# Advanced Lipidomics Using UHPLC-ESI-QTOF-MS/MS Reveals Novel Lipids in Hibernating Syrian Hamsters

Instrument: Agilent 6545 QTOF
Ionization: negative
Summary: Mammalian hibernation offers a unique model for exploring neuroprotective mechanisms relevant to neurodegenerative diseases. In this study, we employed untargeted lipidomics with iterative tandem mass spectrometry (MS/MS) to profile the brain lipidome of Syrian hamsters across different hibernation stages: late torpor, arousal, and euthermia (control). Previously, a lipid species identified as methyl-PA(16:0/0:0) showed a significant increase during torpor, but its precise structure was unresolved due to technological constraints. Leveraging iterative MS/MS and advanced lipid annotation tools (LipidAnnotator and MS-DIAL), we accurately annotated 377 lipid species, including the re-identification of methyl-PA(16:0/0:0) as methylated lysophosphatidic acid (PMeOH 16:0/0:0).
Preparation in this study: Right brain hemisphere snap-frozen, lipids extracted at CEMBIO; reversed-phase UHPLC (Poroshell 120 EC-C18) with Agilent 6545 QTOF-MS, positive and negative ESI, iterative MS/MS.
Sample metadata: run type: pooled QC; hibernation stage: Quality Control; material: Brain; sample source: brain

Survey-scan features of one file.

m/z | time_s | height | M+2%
1035.794 | 524 | 9.2e2 | -
1068.773 | 524 | 9.0e2 | -
902.565 | 524 | 6.1e3 | 25
966.610 | 524 | 3.1e3 | -
858.582 | 524 | 2.0e3 | -
827.553 | 524 | 1.0e3 | -
826.549 | 524 | 9.7e2 | -
870.508 | 524 | 9.0e2 | -
843.611 | 524 | 8.8e2 | -
1112.582 | 524 | 7.8e2 | -
740.523 | 525 | 3.4e3 | -
745.592 | 525 | 1.8e3 | -
905.621 | 525 | 1.4e3 | -
824.510 | 525 | 1.2e3 | -
870.644 | 525 | 1.1e3 | -
813.569 | 525 | 2.1e3 | -
906.590 | 525 | 1.8e3 | -
989.595 | 525 | 1.1e3 | -
928.528 | 525 | 1.1e3 | -
816.551 | 525 | 9.5e2 | -
1070.594 | 525 | 9.3e2 | -
102.932 | 526 | 8.5e2 | -
904.617 | 527 | 2.3e3 | -
223.019 | 527 | 1.3e3 | -
846.525 | 527 | 2.2e3 | -
941.003 | 528 | 5.0e3 | -
830.520 | 528 | 2.8e3 | 23
681.530 | 528 | 1.1e3 | -
850.593 | 528 | 8.5e2 | -
345.014 | 528 | 7.9e2 | -
180.974 | 529 | 1.1e3 | -
228.938 | 529 | 7.8e2 | -
116.928 | 530 | 2.6e3 | -
942.005 | 530 | 9.8e2 | -
913.530 | 530 | 8.4e2 | -
616.430 | 531 | 1.4e3 | -
130.943 | 531 | 9.9e2 | -
696.486 | 532 | 2.0e3 | -
618.428 | 532 | 1.8e3 | -
668.455 | 532 | 1.6e3 | -
912.531 | 532 | 1.4e3 | -
1050.524 | 532 | 1.8e3 | -
582.508 | 532 | 1.3e3 | -
158.975 | 533 | 2.2e3 | -
622.271 | 533 | 1.5e3 | -
862.695 | 533 | 1.2e3 | -
132.922 | 533 | 1.1e3 | -
682.291 | 533 | 9.7e2 | -
842.726 | 533 | 9.2e2 | -
497.435 | 533 | 9.2e2 | -
126.057 | 533 | 8.1e2 | -
994.524 | 533 | 7.6e2 | -
728.523 | 533 | 1.3e3 | -
669.458 | 533 | 1.3e3 | -
697.491 | 533 | 1.2e3 | -
704.273 | 533 | 9.0e2 | -
636.534 | 533 | 8.0e2 | -
876.711 | 533 | 8.0e2 | -
886.518 | 534 | 6.5e3 | 18
820.775 | 534 | 1.8e3 | -
540.268 | 534 | 1.5e3 | -
807.496 | 534 | 1.3e3 | -
1051.527 | 534 | 1.1e3 | -
912.514 | 534 | 9.9e2 | -
848.679 | 534 | 8.8e2 | -
780.472 | 534 | 8.8e2 | -
1132.526 | 534 | 7.7e2 | -
968.521 | 534 | 3.5e3 | -
621.523 | 534 | 3.3e3 | -
792.744 | 534 | 1.5e3 | -
828.711 | 534 | 1.3e3 | -
806.518 | 535 | 2.5e3 | -
814.695 | 535 | 1.6e3 | -
624.524 | 535 | 1.3e3 | -
780.514 | 535 | 1.4e3 | -
826.594 | 535 | 1.2e3 | -
600.288 | 535 | 1.1e3 | -
752.522 | 536 | 5.2e3 | 15
831.593 | 537 | 1.0e3 | -
1453.109 | 537 | 9.2e2 | 68
898.610 | 537 | 8.8e2 | -
913.584 | 537 | 7.9e2 | -
1057.602 | 537 | 8.4e2 | -
929.574 | 537 | 7.6e2 | -
890.601 | 538 | 2.0e3 | -
1117.623 | 538 | 2.0e3 | 27
853.568 | 538 | 8.7e2 | -
916.529 | 538 | 8.0e2 | -
1035.620 | 538 | 5.0e3 | 20
893.597 | 538 | 2.6e3 | 25
747.526 | 538 | 2.4e3 | -
975.600 | 538 | 1.4e3 | -
979.610 | 538 | 1.3e3 | -
847.569 | 538 | 1.0e3 | -
848.582 | 538 | 9.7e2 | -
942.542 | 538 | 9.2e2 | -
1199.625 | 538 | 7.6e2 | -
815.606 | 539 | 5.0e3 | 13
765.567 | 539 | 2.4e3 | -
285.181 | 539 | 2.2e3 | -
811.592 | 539 | 1.8e3 | -
814.606 | 539 | 1.6e3 | -
897.609 | 539 | 1.6e3 | -
726.506 | 539 | 1.5e3 | -
1520.208 | 539 | 1.0e3 | 47
495.441 | 539 | 9.7e2 | -
861.543 | 539 | 1.3e3 | -
896.611 | 539 | 8.4e2 | -
640.558 | 539 | 7.8e2 | -
774.542 | 540 | 5.7e3 | -
766.540 | 540 | 3.3e3 | -
791.542 | 540 | 3.2e3 | -
715.575 | 540 | 1.2e3 | -
644.502 | 540 | 9.5e2 | -
872.540 | 540 | 7.9e2 | -
154.946 | 540 | 1.1e3 | -
860.541 | 541 | 2.2e3 | -
790.540 | 541 | 6.1e3 | -
1523.172 | 542 | 2.1e3 | 46
767.548 | 542 | 1.6e3 | -
1605.175 | 542 | 1.2e3 | 57
730.471 | 542 | 8.5e2 | -
221.153 | 542 | 8.2e2 | -
818.571 | 544 | 5.2e3 | -
1039.587 | 544 | 2.6e3 | -
1608.139 | 544 | 1.7e3 | -
768.532 | 544 | 2.5e3 | -
896.559 | 544 | 1.4e3 | -
772.564 | 544 | 8.6e2 | -
890.558 | 545 | 1.2e3 | -
770.529 | 545 | 1.0e3 | -
899.577 | 545 | 7.8e2 | -
1526.136 | 545 | 4.1e3 | 42
729.468 | 545 | 2.1e3 | -
769.536 | 546 | 1.1e3 | -
639.567 | 546 | 1.1e3 | -
817.573 | 546 | 1.5e3 | -
718.538 | 547 | 1.3e3 | -
1038.583 | 547 | 5.1e3 | -
1482.088 | 547 | 2.7e3 | 48
796.583 | 547 | 1.2e3 | -
850.534 | 547 | 1.2e3 | -
1040.589 | 547 | 9.7e2 | -
1121.590 | 547 | 8.6e2 | -
801.564 | 547 | 8.0e2 | -
769.602 | 548 | 2.0e3 | -
1564.091 | 548 | 1.4e3 | -
856.528 | 548 | 2.3e3 | -
687.543 | 548 | 1.2e3 | -
811.471 | 548 | 9.0e2 | -
868.607 | 549 | 4.3e3 | 21
833.453 | 549 | 1.5e3 | -
1120.587 | 549 | 1.3e3 | -
846.508 | 549 | 1.0e3 | -
236.104 | 549 | 9.1e2 | -
897.565 | 549 | 8.2e2 | -
828.620 | 549 | 1.3e3 | -
995.540 | 549 | 1.2e3 | -
804.575 | 549 | 1.2e3 | -
1565.095 | 549 | 1.1e3 | -
915.456 | 549 | 8.7e2 | -
1076.539 | 549 | 8.3e2 | -
768.598 | 550 | 4.3e3 | -
912.533 | 550 | 5.0e3 | 22
888.622 | 550 | 2.8e3 | 22
831.591 | 550 | 1.5e3 | -
833.515 | 550 | 1.2e3 | -
974.532 | 550 | 1.2e3 | -
938.532 | 550 | 1.0e3 | -
648.286 | 550 | 8.2e2 | -
697.516 | 551 | 2.7e3 | -
760.527 | 551 | 2.6e3 | -
994.536 | 551 | 2.0e3 | -
805.578 | 551 | 8.9e2 | -
806.574 | 552 | 8.9e2 | -
892.529 | 552 | 2.6e3 | 19
628.549 | 552 | 1.4e3 | -
832.594 | 552 | 7.6e2 | -
811.606 | 554 | 1.4e3 | -
1477.126 | 554 | 9.7e2 | -
812.603 | 554 | 5.7e3 | 17
840.580 | 554 | 4.5e3 | -
1056.612 | 554 | 1.5e3 | 27
950.610 | 554 | 1.2e3 | -
772.590 | 554 | 9.8e2 | -
806.528 | 555 | 8.8e2 | -
1508.103 | 555 | 8.6e2 | 58
1476.122 | 555 | 9.0e2 | -
1552.151 | 555 | 8.9e2 | 66
974.609 | 556 | 4.3e3 | 21
841.584 | 556 | 2.1e3 | -
822.599 | 557 | 1.5e3 | -
795.615 | 557 | 8.4e2 | -
647.539 | 558 | 3.4e3 | -
841.714 | 558 | 8.4e2 | -
740.522 | 559 | 1.7e3 | -
582.525 | 559 | 1.2e3 | -
1312.054 | 559 | 8.2e2 | -
1548.120 | 559 | 8.2e2 | -
854.726 | 560 | 9.2e2 | -
903.595 | 560 | 2.1e3 | -
858.548 | 560 | 1.7e3 | -
581.394 | 560 | 1.5e3 | -
646.552 | 560 | 1.2e3 | -
794.549 | 561 | 3.1e3 | -
840.710 | 561 | 1.3e3 | -
846.790 | 561 | 1.3e3 | -
608.524 | 561 | 3.6e3 | 18
590.512 | 561 | 1.0e3 | -
602.500 | 561 | 8.9e2 | -
482.322 | 561 | 8.0e2 | -
508.356 | 562 | 9.0e2 | -
673.495 | 562 | 8.8e2 | -
1660.170 | 563 | 3.4e3 | 55
868.742 | 563 | 8.1e2 | -
621.473 | 563 | 5.3e3 | -
772.526 | 563 | 1.6e3 | -
774.543 | 564 | 4.9e3 | 21
843.588 | 564 | 2.0e3 | -
795.550 | 564 | 1.4e3 | -
798.580 | 564 | 1.1e3 | -
690.507 | 564 | 1.7e3 | -
822.570 | 564 | 1.6e3 | -
744.553 | 565 | 1.8e3 | -
923.579 | 565 | 1.2e3 | -
773.531 | 565 | 1.1e3 | -
918.619 | 565 | 8.9e2 | -
796.546 | 565 | 1.4e3 | -
876.548 | 566 | 1.6e3 | -
984.602 | 566 | 3.0e3 | -
1066.605 | 566 | 1.0e3 | -
859.551 | 566 | 8.2e2 | -
751.546 | 567 | 1.9e3 | -
916.569 | 567 | 1.5e3 | -
755.483 | 567 | 2.6e3 | -
848.541 | 567 | 2.2e3 | -
882.546 | 567 | 9.5e2 | -
213.058 | 568 | 1.4e3 | -
985.598 | 568 | 9.3e2 | -
860.471 | 568 | 8.4e2 | -
925.591 | 568 | 8.0e2 | -
1064.599 | 568 | 5.6e3 | -
998.573 | 568 | 9.0e2 | -
837.486 | 569 | 1.1e3 | -
859.468 | 569 | 2.0e3 | -
1146.601 | 569 | 1.9e3 | 24
922.575 | 569 | 1.7e3 | -
878.549 | 569 | 8.0e2 | -
941.471 | 570 | 8.9e2 | -
1065.603 | 570 | 3.1e3 | -
723.519 | 570 | 1.4e3 | -
814.559 | 571 | 4.2e3 | -
1004.577 | 571 | 9.2e2 | -
930.543 | 571 | 8.6e2 | -
760.527 | 572 | 4.9e3 | 17
1550.115 | 572 | 2.4e3 | -
1632.116 | 573 | 1.3e3 | 38
1551.118 | 573 | 2.4e3 | 21
408.283 | 573 | 1.6e3 | -
622.478 | 574 | 1.8e3 | -
523.330 | 574 | 9.9e2 | -
899.539 | 575 | 1.8e3 | -
970.531 | 575 | 9.9e2 | -
897.539 | 575 | 1.2e3 | -
745.602 | 575 | 1.2e3 | -
881.608 | 576 | 1.5e3 | -
584.293 | 576 | 1.3e3 | -
292.202 | 576 | 9.8e2 | -
994.536 | 576 | 8.9e2 | -
936.498 | 576 | 8.6e2 | -
1582.083 | 576 | 3.0e3 | 52
876.530 | 576 | 1.3e3 | -
1576.130 | 576 | 8.6e2 | -
1036.547 | 577 | 4.4e3 | -
888.518 | 577 | 1.6e3 | -
960.605 | 577 | 1.2e3 | -
804.620 | 577 | 9.7e2 | -
898.536 | 577 | 4.0e3 | -
1604.065 | 577 | 2.5e3 | 60
912.533 | 577 | 1.1e3 | -
830.613 | 577 | 8.2e2 | -
848.496 | 578 | 1.6e3 | 39
908.624 | 578 | 1.3e3 | -
894.524 | 578 | 1.3e3 | -
875.525 | 578 | 3.3e3 | -
744.598 | 578 | 2.5e3 | -
1118.549 | 578 | 1.7e3 | -
471.334 | 578 | 1.5e3 | -
644.315 | 578 | 1.4e3 | -
780.574 | 578 | 1.2e3 | 62
957.519 | 578 | 8.5e2 | -
808.320 | 578 | 8.3e2 | -
748.299 | 578 | 7.7e2 | -
666.296 | 579 | 1.8e3 | -
726.317 | 579 | 1.1e3 | -
808.596 | 579 | 9.5e2 | -
846.612 | 579 | 4.7e3 | -
927.612 | 579 | 3.7e3 | -
986.620 | 579 | 3.6e3 | 29
470.301 | 579 | 7.8e2 | -
1068.624 | 580 | 9.8e2 | -
981.542 | 580 | 8.2e2 | -
1530.049 | 580 | 7.9e2 | -
523.451 | 580 | 2.7e3 | -
807.594 | 580 | 1.5e3 | -
1008.610 | 581 | 3.0e3 | -
601.512 | 581 | 7.6e2 | -
736.528 | 582 | 1.7e3 | -
1090.612 | 582 | 1.4e3 | -
309.171 | 582 | 1.2e3 | -
711.532 | 582 | 9.2e2 | -
765.542 | 582 | 1.1e3 | -
824.523 | 582 | 1.1e3 | -
524.455 | 583 | 1.2e3 | -
605.477 | 583 | 5.3e3 | 11
815.597 | 583 | 8.0e2 | -
880.528 | 584 | 3.2e3 | -
928.614 | 584 | 1.3e3 | -
962.531 | 585 | 1.5e3 | 21
812.624 | 585 | 1.5e3 | -
881.532 | 586 | 1.6e3 | -
816.555 | 586 | 3.8e3 | -
1033.615 | 586 | 2.6e3 | -
654.566 | 586 | 8.6e2 | -
805.498 | 586 | 8.3e2 | -
899.553 | 586 | 8.2e2 | -
131.034 | 587 | 1.4e3 | -
909.485 | 587 | 1.1e3 | -
1032.612 | 588 | 4.6e3 | -
1114.615 | 588 | 2.0e3 | -
876.622 | 588 | 1.3e3 | -
1196.616 | 588 | 9.3e2 | -
976.614 | 588 | 8.6e2 | -
151.995 | 591 | 2.9e3 | -
418.325 | 591 | 8.5e2 | -
756.598 | 592 | 2.5e3 | -
183.004 | 592 | 8.4e2 | -
482.297 | 592 | 7.8e2 | -
111.004 | 592 | 2.4e3 | -
223.019 | 592 | 1.1e3 | -
816.618 | 592 | 9.9e2 | -
724.528 | 593 | 4.5e3 | -
305.022 | 593 | 1.7e3 | -
102.974 | 593 | 8.5e2 | -
873.629 | 593 | 1.6e3 | -
830.530 | 593 | 1.3e3 | -
517.297 | 593 | 1.3e3 | -
152.991 | 594 | 5.0e3 | -
806.529 | 594 | 1.1e3 | -
725.531 | 594 | 2.1e3 | -
143.991 | 594 | 7.7e2 | -
595.541 | 595 | 3.9e3 | -
806.590 | 595 | 1.6e3 | -
770.614 | 595 | 9.1e2 | -
791.627 | 595 | 5.9e3 | 15
469.026 | 595 | 1.4e3 | -
874.633 | 595 | 1.0e3 | -
955.633 | 595 | 8.1e2 | -
347.010 | 596 | 1.7e3 | -
593.019 | 596 | 1.2e3 | -
387.025 | 596 | 2.5e3 | -
894.620 | 596 | 2.4e3 | 23
126.057 | 596 | 8.3e2 | -
642.299 | 597 | 1.1e3 | -
511.016 | 597 | 1.4e3 | -
806.305 | 598 | 1.1e3 | -
906.544 | 599 | 6.2e3 | 17
988.547 | 599 | 2.7e3 | 21
664.281 | 599 | 1.5e3 | -
724.301 | 599 | 1.1e3 | -
746.285 | 599 | 9.8e2 | -
1070.549 | 599 | 1.4e3 | -
827.523 | 599 | 1.4e3 | -
394.317 | 599 | 9.1e2 | -
823.560 | 600 | 4.8e3 | -
773.577 | 601 | 1.4e3 | -
715.527 | 601 | 5.4e3 | -
698.571 | 601 | 9.4e2 | -
745.548 | 602 | 1.7e3 | -
699.518 | 602 | 1.1e3 | -
582.278 | 602 | 9.4e2 | -
736.527 | 603 | 3.8e3 | 16
664.513 | 603 | 1.4e3 | -
1532.065 | 603 | 1.2e3 | -
319.230 | 603 | 1.8e3 | -
667.299 | 603 | 8.4e2 | -
1510.082 | 604 | 1.3e3 | 54
970.535 | 604 | 1.0e3 | -
613.515 | 604 | 3.2e3 | -
550.519 | 604 | 2.4e3 | -
851.528 | 605 | 2.8e3 | 19
1012.547 | 605 | 5.7e3 | 22
874.536 | 605 | 4.2e3 | -
584.293 | 605 | 1.7e3 | -
586.496 | 605 | 1.3e3 | -
278.186 | 605 | 1.1e3 | -
770.554 | 605 | 1.0e3 | -
291.199 | 606 | 4.6e3 | -
864.519 | 606 | 1.7e3 | 25
712.527 | 606 | 1.2e3 | -
